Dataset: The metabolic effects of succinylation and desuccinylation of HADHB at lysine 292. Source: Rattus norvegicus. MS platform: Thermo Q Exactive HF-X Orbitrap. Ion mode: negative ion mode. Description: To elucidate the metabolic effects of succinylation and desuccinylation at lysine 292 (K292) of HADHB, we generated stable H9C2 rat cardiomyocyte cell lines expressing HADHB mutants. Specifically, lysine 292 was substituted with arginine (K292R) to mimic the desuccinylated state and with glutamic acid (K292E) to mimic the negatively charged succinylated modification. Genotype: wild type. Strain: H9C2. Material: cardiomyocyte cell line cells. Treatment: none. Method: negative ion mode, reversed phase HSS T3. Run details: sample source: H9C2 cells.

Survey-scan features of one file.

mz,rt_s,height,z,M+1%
761.5787,374,1.3e7,-,-
299.0261,374,1.0e7,1,21
259.0968,375,9.5e6,1,14
790.5589,376,9.1e6,1,48
194.0816,376,7.7e6,1,11
247.1326,377,7.7e6,1,16
395.3106,378,2.9e7,-,-
396.3129,378,1.3e7,1,26
455.3322,378,8.6e6,1,48
211.0352,378,7.6e6,-,-
211.1330,381,2.3e8,1,14
251.1279,381,1.5e7,-,-
489.2126,381,1.3e7,1,33
239.1286,382,4.6e7,1,13
167.1434,382,2.7e7,1,15
195.1381,382,2.3e7,1,14
154.0625,382,1.6e7,-,-
424.2474,382,8.7e6,1,25
526.3145,382,5.6e7,1,29
452.2761,382,1.6e7,1,25
160.1407,383,6.0e8,1,10
818.5950,383,1.2e7,1,47
550.3130,383,1.1e7,1,31
750.5418,383,7.5e6,1,42
157.1220,384,3.9e8,1,10
473.2193,384,5.1e7,1,33
722.5132,384,9.8e6,1,49
293.1752,385,2.8e7,1,16
522.2835,385,1.6e7,1,30
748.5254,385,1.4e7,-,-
480.3097,385,1.2e7,-,-
265.1440,385,1.0e7,1,12
498.2632,385,7.2e7,1,30
299.0259,385,1.5e7,1,27
600.3262,387,2.2e7,1,34
599.3168,387,9.7e6,-,-
544.3065,388,1.3e7,1,26
249.1488,388,1.0e7,1,15
291.1236,388,1.1e8,1,18
576.3266,388,1.6e7,1,29
371.0640,389,1.5e7,1,30
450.2634,390,6.8e7,1,25
293.1607,391,1.1e7,1,23
87.0438,391,8.4e6,-,-
302.2336,391,7.7e6,-,-
528.2827,392,9.7e6,1,31
552.3281,393,1.9e8,1,30
478.2939,393,5.2e7,1,27
888.6284,395,1.2e7,-,-
395.3106,396,9.9e7,1,42
455.3322,396,3.2e7,-,-
456.3353,396,1.6e7,1,22
524.2763,397,1.3e8,1,30
286.1838,397,1.4e7,-,-
277.1795,397,9.9e6,-,-
500.2755,397,1.2e8,1,29
494.2522,397,1.3e7,-,-
626.3442,397,1.3e7,1,29
537.2660,397,7.6e6,-,-
436.3359,398,7.4e8,1,46
873.6765,398,4.8e7,-,-
874.6885,398,4.3e7,1,53
476.2789,398,4.0e7,1,28
472.3149,398,1.5e7,1,38
536.2632,398,1.1e7,-,-
435.3312,399,1.8e7,-,-
499.3336,399,9.6e6,1,40
548.3642,399,8.6e6,1,45
92.9997,399,8.5e6,-,-
171.1376,400,1.1e8,1,12
504.3104,400,1.0e7,-,-
313.0790,400,9.5e7,-,-
578.3443,400,4.6e7,1,32
91.0208,400,3.0e7,1,3
314.0776,400,2.6e7,-,-
297.0469,400,1.7e7,1,25
315.0742,400,1.5e7,1,21
602.3444,400,1.4e7,1,39
93.0000,400,1.2e7,-,-
434.2666,400,7.6e6,1,21
134.8935,402,3.0e7,1,10
485.2813,402,2.2e7,1,31
464.2764,403,1.2e7,1,27
277.1446,403,1.1e7,1,19
526.2938,403,7.1e7,1,30
422.2661,403,9.7e6,1,27
566.3431,404,1.5e7,1,30
628.3597,404,9.5e6,1,36
255.1598,404,8.4e6,1,18
367.2115,406,3.7e7,1,21
568.2654,406,1.9e7,1,41
271.2281,406,2.2e7,1,22
584.5306,406,1.1e7,-,-
585.5404,406,7.9e6,1,25
502.2937,407,2.5e7,1,26
388.1534,407,1.7e7,1,27
309.1528,407,1.4e7,1,18
452.2760,408,8.8e7,1,23
604.3576,408,7.9e6,1,38
554.3471,409,3.9e7,1,29
319.1545,409,1.9e7,1,22
604.3646,409,8.5e6,1,35
106.0397,409,7.7e6,-,-
480.3082,409,9.9e6,1,23
277.1792,410,7.0e7,1,20
448.2807,410,8.3e6,1,25
221.1532,411,6.9e7,1,16
248.1658,411,7.8e6,-,-
187.1665,412,3.0e8,1,12
269.2111,412,2.1e7,1,15
619.2858,412,2.0e7,-,-
185.1542,412,1.8e7,-,-
319.2273,412,7.4e6,1,24
223.0274,412,2.0e7,1,16
307.1899,412,9.9e6,1,21
186.1599,412,7.7e6,-,-
233.1534,413,2.4e8,1,17
570.2846,413,8.5e6,1,40
478.2939,415,1.2e8,1,26
84.0080,415,7.8e6,-,-
580.3581,415,3.3e7,1,32
106.0397,415,2.4e7,-,-
283.2645,416,3.0e8,1,20
436.2838,416,2.6e8,1,25
373.0438,416,6.4e7,1,33
295.1217,418,2.3e7,1,22
473.2806,418,1.0e7,-,-
265.1464,418,2.5e7,1,17
297.2423,418,1.1e7,1,21
311.2937,421,3.7e7,1,23
235.1692,421,7.8e6,-,-
462.2994,422,4.1e7,1,24
283.1365,422,7.5e6,1,13
165.0397,423,1.3e8,-,-
149.0089,423,1.8e7,-,-
166.0392,423,1.1e7,-,-
83.0241,423,8.6e6,-,-
167.0367,423,8.2e6,-,-
199.1692,424,1.5e8,1,12
106.0397,424,8.5e7,1,7
158.9379,424,5.3e7,-,-
134.8935,424,5.1e7,1,10
483.2737,424,7.5e6,1,27
249.1489,425,2.1e7,-,-
250.1439,426,1.5e8,1,15
277.1645,427,1.1e8,1,21
337.1852,427,4.0e7,1,24
301.1649,427,9.3e6,1,20
313.1421,427,8.5e6,1,18
311.1670,429,2.1e7,-,-
370.2787,429,1.6e7,1,26
325.1841,430,2.1e7,1,19
309.1732,430,1.1e7,1,18
319.1944,430,7.6e6,1,16
379.3135,430,4.2e7,-,-
380.3188,430,2.7e7,1,32
439.3382,430,9.5e6,-,-
106.0397,432,8.0e7,1,6
215.1982,435,6.3e7,1,14
250.1439,436,1.8e7,1,18
293.1778,436,1.2e7,1,16
447.0636,436,7.6e6,1,43
301.2167,437,1.1e8,1,24
106.0397,440,1.5e8,1,6
107.0353,440,1.2e7,-,-
145.0511,440,1.1e7,-,-
437.2894,440,1.1e7,1,28
131.0351,440,8.5e6,-,-
83.0241,440,8.1e6,-,-
314.2151,441,9.2e6,1,21
239.0591,442,5.7e7,1,16
223.0274,442,3.5e7,1,15
277.2164,442,1.2e7,1,20
165.0397,442,1.2e7,-,-
327.2313,445,1.3e8,1,23
271.2280,445,1.5e7,1,18
229.2140,445,1.4e8,1,16
227.2007,445,7.8e7,1,17
339.1981,447,1.0e7,-,-
106.0397,448,1.1e8,1,6
107.0352,448,1.3e7,-,-
83.0240,448,8.8e6,-,-
607.4711,449,8.0e6,1,44
303.2317,450,3.7e8,1,21
253.2172,451,8.5e7,1,18
365.2443,452,8.9e6,1,23
329.2490,452,6.4e7,1,25
389.2888,452,1.0e7,1,22
301.2175,453,1.0e7,1,19
106.0397,454,1.5e8,-,-
145.0505,454,1.1e7,-,-
131.0351,454,8.0e6,-,-
279.2317,455,1.6e8,1,21
291.2313,455,9.7e6,1,23
83.0238,455,7.8e6,-,-
107.0432,456,8.2e6,-,-
365.2442,458,3.1e7,1,20
389.2889,458,1.8e7,1,25
241.2164,458,5.4e7,1,15
391.2623,462,7.6e6,1,27
267.2327,463,4.8e7,1,16
253.2171,463,3.5e7,1,16
415.3062,463,1.2e7,1,23
165.0397,465,2.6e7,-,-
351.1846,465,2.5e7,1,28
239.0592,466,4.2e7,1,18
223.0275,466,2.8e7,1,15
313.0789,466,1.6e7,-,-
106.0397,467,2.1e8,1,6
145.0507,467,1.4e7,1,9
131.0351,467,1.3e7,1,6
83.0239,467,8.6e6,-,-
130.0400,467,7.9e6,1,5
305.2483,468,7.8e7,1,21
107.0353,469,2.1e7,1,3
83.0241,469,1.2e7,1,4
89.0234,469,8.3e6,-,-
331.2635,470,2.0e7,1,27
311.2938,470,1.5e7,1,21
119.0337,470,7.7e6,-,-
365.2444,472,1.2e7,1,23
585.5103,473,1.4e7,1,42
255.2320,474,9.3e8,1,17
511.4716,474,3.3e7,1,37
107.0349,474,2.7e7,-,-
131.0351,474,1.2e7,-,-
145.0505,474,1.1e7,-,-
299.2578,474,8.1e6,1,18
342.2463,475,3.2e7,1,20
281.2487,478,6.1e8,1,20
563.5037,478,2.7e7,1,41
165.0398,481,1.2e7,-,-
537.4868,481,8.4e6,1,37
83.0238,481,9.0e6,-,-
106.0397,484,8.8e7,1,5
393.2772,484,1.3e7,1,24
417.3215,484,9.0e6,1,28
307.2646,485,2.6e7,1,23
106.0397,488,3.4e7,-,-
393.2768,494,2.0e7,1,24
748.5266,494,1.2e7,-,-
722.5132,495,1.1e7,1,45
295.2633,498,1.7e7,-,-
106.0397,503,1.8e8,1,6
145.0505,503,1.6e7,1,8
131.0351,503,1.3e7,1,6
83.0240,503,9.6e6,1,5
313.0791,505,2.4e7,-,-
165.0397,505,2.0e7,-,-
239.0591,505,1.1e7,1,17
223.0274,505,8.3e6,1,16
91.0207,505,8.2e6,-,-
417.3214,509,1.6e7,1,25
393.2770,509,9.8e6,1,22
269.2489,511,6.8e7,1,19
295.2633,512,1.5e7,1,18
83.0240,515,8.5e6,-,-
107.0351,518,2.3e7,1,4
145.0506,518,2.0e7,-,-
131.0351,518,1.4e7,-,-
283.2645,519,7.1e8,1,20
567.5316,519,3.8e7,1,43
319.2401,519,7.5e6,1,24
106.0397,521,1.4e8,-,-
145.0509,521,1.0e7,-,-
131.0351,521,7.5e6,-,-
309.2783,522,8.2e7,-,-
883.5320,525,7.1e7,-,-
365.2665,525,5.5e7,-,-
509.2868,525,5.5e7,1,32
597.3055,525,3.8e7,-,-
748.5263,525,3.2e7,1,36
483.2739,525,2.7e7,1,20
485.2814,525,2.5e7,1,26
134.0465,525,2.4e7,-,-
722.5134,525,2.1e7,1,45
310.2821,525,2.0e7,-,-
773.5292,525,1.8e7,-,-
750.5423,525,1.7e7,1,44
746.5076,525,1.5e7,-,-
774.5452,525,1.4e7,1,40
747.5146,525,1.2e7,-,-
745.5017,525,1.1e7,-,-
771.5114,525,9.8e6,-,-
819.5136,525,9.3e6,1,47
772.5254,525,8.6e6,-,-
141.0155,525,3.6e8,-,-
480.3103,525,4.4e7,1,26
464.3132,525,3.1e7,-,-
223.0183,525,3.1e7,-,-
462.3002,525,8.8e6,-,-
201.0243,525,7.4e6,1,18
314.9786,525,7.4e6,-,-
232.9748,526,5.4e7,1,10
217.0022,526,3.3e7,1,8
236.9697,526,2.2e7,1,10
281.2486,526,2.1e7,1,18
235.9728,526,1.3e7,-,-
436.2842,526,1.3e7,-,-
570.2847,526,9.9e6,-,-
231.9786,526,8.1e6,-,-
568.2653,526,7.8e6,-,-
522.2837,527,2.4e7,1,32
128.0343,527,2.0e7,-,-
208.9299,527,9.0e6,-,-
790.5585,527,8.9e6,1,43
761.5790,528,1.6e7,1,42
818.5949,528,1.3e7,1,50
114.0552,528,1.1e7,-,-
112.0506,528,1.1e7,-,-
88.0393,528,1.5e7,-,-
78.9580,529,8.2e6,-,-
89.0234,533,3.1e7,-,-
158.9379,534,1.1e7,1,13
87.0078,534,8.8e6,-,-
201.9561,534,1.2e7,-,-
116.9276,535,1.6e8,-,-
117.9275,535,1.9e7,1,7
114.9331,535,8.8e6,-,-
89.0234,537,3.5e7,-,-
87.0078,542,9.8e6,-,-
89.0234,545,4.3e7,-,-
78.9580,545,1.9e7,-,-
88.0393,552,9.9e6,-,-
89.0234,556,4.8e7,-,-
83.0241,564,7.6e6,-,-
87.0078,564,1.2e7,-,-
88.0393,566,7.7e6,-,-
87.0078,572,1.1e7,-,-
89.0234,581,5.5e7,-,-
